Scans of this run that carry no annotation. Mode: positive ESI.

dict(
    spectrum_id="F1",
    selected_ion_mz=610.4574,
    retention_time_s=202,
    msms=[(184.0727, 7), (355.0722, 5), (534.3924, 7), (552.4039, 100), (593.4811, 4), (610.4565, 24)]
)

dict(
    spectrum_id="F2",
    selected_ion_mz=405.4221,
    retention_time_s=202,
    msms=[(237.2333, 3), (323.2275, 11), (364.2332, 2), (405.4202, 100)]
)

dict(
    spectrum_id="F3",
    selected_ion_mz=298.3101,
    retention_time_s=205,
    msms=[(55.0567, 1), (74.0578, 1), (98.9762, 1), (102.0926, 1), (121.0247, 2), (122.0305, 1), (143.1223, 1), (149.0219, 7), (150.0251, 11), (151.0283, 15), (205.0951, 1), (206.0838, 2), (207.0923, 4), (256.1705, 1), (256.1931, 1), (256.2598, 5), (256.9493, 1), (256.9659, 3), (256.9901, 1), (263.1571, 1), (263.1938, 2), (281.1322, 2), (281.1656, 8), (281.1833, 1), (281.2129, 1), (281.2443, 1), (298.3113, 100)]
)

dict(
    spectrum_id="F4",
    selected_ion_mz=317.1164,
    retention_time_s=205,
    msms=[(59.0637, 2), (88.1136, 3), (98.9727, 5), (128.9510, 9), (174.1460, 2), (233.1823, 1), (233.2028, 4), (256.9695, 13), (259.1713, 1), (274.9916, 2), (275.9872, 2), (282.2037, 3), (282.2516, 7), (298.8910, 3), (298.9593, 1), (300.0939, 4), (300.1770, 2), (317.1141, 100)]
)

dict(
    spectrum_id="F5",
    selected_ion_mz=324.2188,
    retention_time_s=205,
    msms=[(59.0513, 3), (104.9940, 2), (112.0752, 1), (149.0242, 33), (205.0780, 4), (205.0903, 9), (223.1110, 3), (279.0944, 9), (279.1587, 25), (279.1833, 4), (289.1683, 5), (307.2522, 14), (324.2217, 100)]
)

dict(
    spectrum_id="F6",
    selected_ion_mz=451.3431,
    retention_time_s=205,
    msms=[(59.0626, 100), (60.0641, 17), (60.0840, 12), (173.0780, 38), (301.1430, 7), (349.2431, 37), (350.2508, 43), (391.1995, 7), (391.2456, 10), (392.2778, 7), (392.3002, 17), (410.2738, 46), (410.3438, 7), (432.9636, 11)]
)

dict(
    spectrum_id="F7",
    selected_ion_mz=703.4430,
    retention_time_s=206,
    msms=[(89.0636, 1), (133.0862, 1), (184.0717, 1), (219.1748, 1), (301.1399, 13), (311.2395, 1), (425.2953, 1), (425.3281, 8), (425.3497, 1), (467.2572, 2), (467.2774, 4), (485.2796, 5), (616.1594, 2), (616.2068, 2), (617.1816, 2), (641.1567, 1), (641.2074, 1), (643.3049, 3), (662.2989, 7), (695.0037, 1), (703.4429, 100)]
)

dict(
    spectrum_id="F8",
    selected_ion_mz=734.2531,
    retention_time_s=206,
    msms=[(616.1786, 100), (638.1585, 7), (674.2297, 23), (734.2446, 13)]
)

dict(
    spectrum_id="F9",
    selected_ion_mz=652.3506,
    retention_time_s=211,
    msms=[(88.1130, 15), (128.9517, 1), (261.1040, 4), (262.1161, 4), (635.2710, 1), (635.2905, 1), (635.3137, 3), (635.3724, 2), (650.2170, 3), (652.3562, 100)]
)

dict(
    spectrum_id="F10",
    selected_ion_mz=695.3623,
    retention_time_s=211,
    msms=[(59.0636, 6), (580.5379, 100), (583.0811, 6), (583.1032, 4), (617.1685, 3), (637.3627, 4)]
)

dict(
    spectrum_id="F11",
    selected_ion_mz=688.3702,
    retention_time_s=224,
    msms=[(105.0708, 8), (129.0530, 5), (149.0225, 22), (167.0367, 6), (245.1018, 4), (261.1439, 5), (262.1479, 4), (279.1580, 10), (280.1674, 8), (285.1731, 10), (369.1694, 5), (391.2844, 29), (392.2872, 18), (393.2933, 21), (407.1877, 6), (413.2089, 6), (431.2108, 6), (431.2332, 31), (465.1734, 5), (483.1880, 6), (511.2498, 6), (533.2718, 4), (549.2676, 11), (551.2885, 53), (632.3200, 5), (671.3463, 73), (671.5071, 4), (688.3633, 100)]
)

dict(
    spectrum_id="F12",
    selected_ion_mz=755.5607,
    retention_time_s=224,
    msms=[(126.0211, 3), (337.2497, 5), (355.2624, 5), (462.2640, 30), (480.2794, 100), (498.2888, 55), (738.5307, 40), (755.5590, 52)]
)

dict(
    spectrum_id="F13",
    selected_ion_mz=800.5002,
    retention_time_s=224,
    msms=[(59.0622, 3), (113.1341, 1), (114.1365, 1), (149.0242, 4), (150.0269, 3), (167.0324, 2), (184.0754, 2), (262.1482, 2), (279.1499, 3), (279.1632, 1), (280.1520, 1), (280.1700, 3), (281.1686, 1), (391.2835, 16), (392.2883, 21), (393.2899, 12), (409.3094, 1), (413.2594, 1), (499.2892, 1), (648.2534, 1), (666.2449, 1), (698.2814, 1), (741.4346, 1), (772.3787, 1), (782.5181, 1), (782.5536, 2), (797.9638, 1), (800.4965, 100)]
)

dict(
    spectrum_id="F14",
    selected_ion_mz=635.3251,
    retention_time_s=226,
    msms=[(163.1117, 1), (215.1409, 1), (219.1732, 3), (223.0479, 1), (241.1957, 1), (271.2078, 2), (279.1147, 1), (297.1243, 1), (335.1747, 1), (361.0969, 2), (411.0748, 1), (417.1584, 1), (467.1386, 6), (523.2008, 13), (573.1870, 1), (579.2657, 18), (618.1818, 3), (635.3260, 100)]
)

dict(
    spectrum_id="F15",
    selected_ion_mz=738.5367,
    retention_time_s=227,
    msms=[(88.1131, 4), (126.0221, 4), (319.2486, 3), (337.2542, 8), (348.3301, 6), (355.2654, 5), (462.2692, 25), (480.2786, 100), (498.2897, 45), (651.3631, 5)]
)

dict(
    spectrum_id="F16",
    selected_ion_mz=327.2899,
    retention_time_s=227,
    msms=[(71.0858, 7), (80.9704, 11), (88.1105, 6), (88.1145, 8), (98.9844, 89), (109.1039, 10), (152.0546, 7), (152.0646, 16), (153.0706, 10), (171.0832, 8), (174.9900, 48), (181.1057, 11), (215.0228, 49), (220.8793, 7), (228.0911, 24), (233.0406, 14), (244.9074, 6), (250.9935, 33), (251.0050, 17), (251.0421, 35), (253.1559, 10), (286.1660, 19), (286.1820, 10), (295.2392, 14), (309.2496, 28), (309.2806, 100), (310.1922, 18), (310.3095, 41)]
)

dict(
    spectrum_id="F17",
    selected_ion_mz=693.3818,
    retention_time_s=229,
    msms=[(59.0612, 3), (301.1403, 10), (302.1445, 10), (303.1494, 5), (413.2675, 16), (414.2689, 28), (415.2735, 26), (632.1743, 1), (633.1783, 7), (693.3883, 100)]
)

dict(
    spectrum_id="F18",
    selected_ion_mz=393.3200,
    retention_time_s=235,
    msms=[(57.0719, 4), (71.0860, 5), (149.0224, 93), (150.0256, 100), (151.0280, 61), (167.0336, 13), (168.0372, 16), (169.0365, 10), (262.1545, 4), (263.1577, 4), (280.1626, 10), (281.1661, 12)]
)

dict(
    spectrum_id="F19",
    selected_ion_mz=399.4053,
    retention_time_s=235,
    msms=[(59.0622, 61), (88.1111, 3), (97.0606, 4), (102.0917, 3), (102.1297, 4), (130.1568, 2), (199.0672, 13), (256.9662, 7), (269.1864, 5), (298.1738, 5), (299.1647, 15), (317.1133, 7), (325.2604, 4), (338.9873, 12), (341.3394, 6), (341.3547, 6), (341.3705, 6), (363.3012, 12), (381.2816, 3), (381.3106, 32), (381.3252, 4), (382.2840, 8), (382.3530, 14), (399.4079, 100)]
)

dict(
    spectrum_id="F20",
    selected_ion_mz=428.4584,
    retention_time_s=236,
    msms=[(88.1115, 100), (102.1250, 5), (130.1640, 4), (184.0704, 11), (185.1148, 9), (340.2723, 8), (341.3578, 94), (369.1325, 6), (393.3712, 10), (411.3433, 6), (411.3848, 4), (411.4091, 6), (428.4541, 81)]
)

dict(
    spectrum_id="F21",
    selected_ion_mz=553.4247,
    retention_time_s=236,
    msms=[(59.0626, 16), (149.0208, 1), (163.1201, 5), (184.0674, 3), (275.1401, 2), (284.1851, 2), (301.1399, 2), (335.2221, 3), (377.2092, 15), (386.2917, 3), (446.0262, 3), (449.2497, 2), (477.2233, 3), (495.2650, 2), (518.4050, 4), (553.4263, 100)]
)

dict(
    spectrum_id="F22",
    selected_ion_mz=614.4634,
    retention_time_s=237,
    msms=[(133.0616, 1), (177.0905, 31), (223.0962, 1), (285.1653, 1), (335.1313, 2), (336.1311, 3), (414.2623, 3), (415.2359, 4), (495.1588, 1), (496.1432, 2), (496.1794, 1), (555.1675, 24), (597.3774, 3), (597.4152, 2), (614.4644, 100)]
)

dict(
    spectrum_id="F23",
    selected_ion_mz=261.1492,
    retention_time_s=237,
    msms=[(98.9752, 100), (99.9764, 5), (102.1301, 5), (139.9984, 26), (141.0103, 61), (142.0891, 41), (158.0109, 6), (158.9962, 12), (159.9956, 9), (160.0086, 12), (160.0336, 25), (201.0204, 7), (201.1105, 7), (243.1676, 15), (244.1303, 15)]
)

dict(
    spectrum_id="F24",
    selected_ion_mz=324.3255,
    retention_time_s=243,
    msms=[(59.0515, 1), (86.0967, 1), (97.0662, 1), (101.0583, 1), (149.0223, 8), (205.0899, 3), (223.1143, 1), (279.1643, 10), (289.1840, 2), (307.2691, 1), (324.3260, 100)]
)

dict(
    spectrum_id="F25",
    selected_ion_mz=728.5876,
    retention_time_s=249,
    msms=[(89.0623, 1), (133.0852, 1), (177.1144, 1), (341.3468, 1), (385.3605, 1), (391.2852, 1), (450.3617, 1), (459.2892, 1), (616.1787, 1), (711.5643, 11), (726.2659, 1), (728.5889, 100)]
)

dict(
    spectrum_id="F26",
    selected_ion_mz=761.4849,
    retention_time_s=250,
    msms=[(179.1043, 3), (184.0725, 3), (219.1739, 54), (371.1982, 2), (550.5300, 2), (614.1680, 3), (614.2006, 3), (688.3930, 2), (744.4650, 8), (761.4870, 100)]
)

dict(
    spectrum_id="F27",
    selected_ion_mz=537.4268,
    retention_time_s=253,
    msms=[(59.0628, 16), (281.0500, 1), (282.0594, 1), (403.3011, 1), (504.1093, 1), (520.1206, 1), (535.7282, 1), (537.4279, 100)]
)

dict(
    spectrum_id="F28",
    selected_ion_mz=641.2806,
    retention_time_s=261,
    msms=[(59.0613, 1), (128.9526, 1), (219.1737, 1), (220.1704, 2), (220.1869, 2), (251.1181, 5), (251.1746, 1), (301.1417, 3), (363.2788, 1), (413.2758, 2), (561.1022, 1), (581.2288, 3), (596.9193, 1), (600.4279, 2), (606.4050, 1), (624.4395, 3), (624.5247, 2), (641.2797, 100)]
)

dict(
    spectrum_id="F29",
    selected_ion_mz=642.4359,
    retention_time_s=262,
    msms=[(119.0849, 18), (128.9542, 3), (135.0788, 5), (211.2058, 15), (357.2656, 42), (383.2352, 4), (473.3142, 8), (473.3376, 15), (491.3393, 63), (625.4113, 100), (642.4405, 81)]
)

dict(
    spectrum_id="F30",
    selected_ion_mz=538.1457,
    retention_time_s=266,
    msms=[(207.0309, 38), (223.0625, 100), (281.0513, 76), (283.0444, 3), (297.0835, 14), (299.0602, 21), (397.3723, 7), (401.3422, 4), (480.2634, 5), (503.1067, 12), (503.3687, 9), (521.1212, 50), (521.3964, 3), (538.1487, 47)]
)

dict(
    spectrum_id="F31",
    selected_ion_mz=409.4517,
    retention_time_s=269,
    msms=[(71.0867, 1), (113.1313, 1), (149.0222, 24), (150.0259, 12), (167.0341, 4), (168.0372, 2), (213.2311, 1), (241.2649, 1), (262.1511, 1), (279.1579, 1), (280.1624, 2), (392.2871, 24), (409.4520, 100)]
)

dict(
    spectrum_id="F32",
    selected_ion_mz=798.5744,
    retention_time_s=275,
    msms=[(149.0220, 11), (167.0336, 4), (184.0730, 10), (261.1476, 2), (279.1593, 5), (391.2844, 70), (780.5554, 32), (798.5644, 100)]
)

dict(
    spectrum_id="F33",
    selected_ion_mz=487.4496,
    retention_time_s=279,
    msms=[(59.0626, 32), (97.0753, 13), (165.0916, 5), (209.0789, 3), (301.1392, 8), (427.2565, 30), (445.3722, 23), (452.3408, 6), (469.3544, 8), (469.3798, 30), (487.4460, 100)]
)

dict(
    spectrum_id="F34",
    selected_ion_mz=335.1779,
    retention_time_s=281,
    msms=[(57.0718, 3), (98.9748, 1), (128.9544, 1), (149.0232, 6), (159.0843, 7), (181.0961, 2), (187.1121, 2), (187.1507, 2), (193.0419, 6), (205.0305, 2), (205.0481, 2), (213.1494, 1), (213.1654, 5), (215.1387, 2), (215.1553, 5), (223.0541, 6), (227.0804, 3), (243.1750, 14), (252.1451, 9), (256.9448, 2), (256.9648, 9), (271.2067, 24), (277.1285, 6), (279.1139, 21), (281.1342, 3), (283.1444, 16), (335.1799, 100)]
)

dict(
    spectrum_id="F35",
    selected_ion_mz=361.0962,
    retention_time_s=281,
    msms=[(57.0724, 10), (91.0578, 7), (98.9769, 5), (105.0382, 7), (117.0084, 9), (141.0724, 14), (147.0184, 23), (159.0229, 8), (159.0755, 17), (164.0760, 28), (210.9927, 15), (214.9587, 5), (215.1439, 17), (223.0523, 58), (228.9925, 11), (241.0517, 8), (241.0704, 5), (257.0138, 5), (279.1100, 25), (279.1245, 6), (279.1452, 11), (300.9857, 9), (301.1390, 33), (305.0345, 100), (305.1295, 15), (343.1058, 22), (343.2248, 19), (344.1580, 19)]
)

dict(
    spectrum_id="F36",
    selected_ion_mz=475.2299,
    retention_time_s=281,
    msms=[(147.0197, 6), (148.0246, 3), (362.0992, 4), (363.1021, 7), (418.1629, 30), (419.1650, 100), (475.2285, 65)]
)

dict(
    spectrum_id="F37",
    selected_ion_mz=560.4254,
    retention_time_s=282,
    msms=[(88.1125, 100), (459.1839, 24)]
)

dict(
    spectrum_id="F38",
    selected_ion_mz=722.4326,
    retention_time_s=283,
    msms=[(102.1275, 32), (509.1831, 7), (565.2487, 5), (621.3107, 88), (722.4261, 100)]
)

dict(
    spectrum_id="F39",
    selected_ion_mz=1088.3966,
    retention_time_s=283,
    msms=[(467.2412, 12), (468.2378, 5), (468.2556, 10), (615.1964, 5), (616.1760, 100), (621.3008, 3), (643.2875, 16), (644.2865, 6), (1026.1868, 5), (1088.3945, 47)]
)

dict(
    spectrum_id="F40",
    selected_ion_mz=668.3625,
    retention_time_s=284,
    msms=[(565.2551, 3), (621.3111, 5), (622.3193, 4), (623.3183, 20), (627.3195, 100), (645.3348, 10), (668.3721, 47)]
)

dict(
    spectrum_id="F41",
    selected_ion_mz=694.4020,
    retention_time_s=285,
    msms=[(74.0972, 11), (407.2543, 1), (579.5361, 33), (621.3077, 4), (694.4027, 100)]
)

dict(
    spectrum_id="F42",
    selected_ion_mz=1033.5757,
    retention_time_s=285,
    msms=[(413.2648, 39), (643.2936, 76), (1033.5737, 100)]
)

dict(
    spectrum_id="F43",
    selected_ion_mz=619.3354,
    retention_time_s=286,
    msms=[(560.1785, 86), (601.4610, 67), (601.4893, 100), (619.3418, 90)]
)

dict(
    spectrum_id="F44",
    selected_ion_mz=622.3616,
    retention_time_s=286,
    msms=[(215.1422, 6), (216.1463, 6), (223.0511, 20), (224.0546, 12), (241.0621, 3), (271.2052, 12), (272.2090, 16), (279.1147, 19), (280.1185, 18), (297.1258, 3), (335.1772, 18), (336.1811, 24), (397.0605, 4), (398.0630, 7), (433.1551, 6), (434.1580, 8), (453.1233, 23), (454.1268, 36), (509.1862, 49), (510.1885, 100), (565.2491, 19), (566.2515, 83), (620.3339, 5)]
)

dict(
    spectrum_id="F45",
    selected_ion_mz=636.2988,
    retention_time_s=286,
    msms=[(335.1838, 7), (335.2470, 3), (454.1328, 12), (510.1820, 22), (565.2374, 6), (601.4717, 64), (618.4484, 12), (619.2817, 58), (619.4766, 100), (621.3023, 80), (621.3375, 4), (622.3259, 12)]
)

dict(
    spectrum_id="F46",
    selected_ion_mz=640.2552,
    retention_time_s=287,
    msms=[(223.0516, 3), (272.2092, 3), (279.1150, 4), (280.1181, 4), (335.1773, 4), (336.1815, 5), (337.1844, 4), (454.1279, 6), (455.1301, 7), (509.1858, 4), (510.1900, 17), (511.1925, 26), (566.2533, 11), (567.2555, 31), (622.3160, 12), (623.3177, 100)]
)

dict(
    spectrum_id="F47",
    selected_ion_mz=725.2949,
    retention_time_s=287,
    msms=[(623.3238, 4), (624.3250, 8), (643.2950, 100), (684.2422, 4), (725.2974, 47)]
)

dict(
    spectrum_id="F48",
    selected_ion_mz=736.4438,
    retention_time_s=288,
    msms=[(115.0876, 1), (116.1074, 1), (116.1434, 39), (621.3183, 7), (622.3130, 5), (623.3190, 13), (676.4276, 1), (695.2476, 2), (736.4453, 100)]
)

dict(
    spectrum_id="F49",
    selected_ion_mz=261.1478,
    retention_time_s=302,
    msms=[(57.0751, 8), (88.1093, 19), (93.0705, 5), (98.9778, 100), (99.9758, 36), (139.9984, 18), (141.0051, 6), (142.0856, 12), (159.0365, 19), (159.9964, 52), (201.0347, 66), (202.1073, 29), (208.1686, 45), (226.1834, 8), (244.1610, 16)]
)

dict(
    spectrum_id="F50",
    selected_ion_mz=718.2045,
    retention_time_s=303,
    msms=[(184.0719, 6), (616.1774, 100), (718.2016, 22)]
)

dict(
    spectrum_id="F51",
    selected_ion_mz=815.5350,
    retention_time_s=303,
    msms=[(163.1131, 3), (184.0741, 3), (219.1729, 34), (362.1736, 1), (413.2664, 19), (455.3120, 1), (496.2844, 1), (580.3421, 4), (602.3339, 2), (616.1902, 1), (630.3069, 3), (630.3329, 2), (643.3025, 1), (658.3834, 8), (658.4052, 3), (686.3893, 17), (714.4695, 1), (742.4485, 2), (755.4643, 1), (755.5084, 1), (770.5043, 2), (798.5100, 15), (815.5374, 100)]
)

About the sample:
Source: Mus musculus
This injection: treatment: high-fat diet, diet reversed to control; time: 24 weeks of age; material: plasma; strain: C57BL/6
Study: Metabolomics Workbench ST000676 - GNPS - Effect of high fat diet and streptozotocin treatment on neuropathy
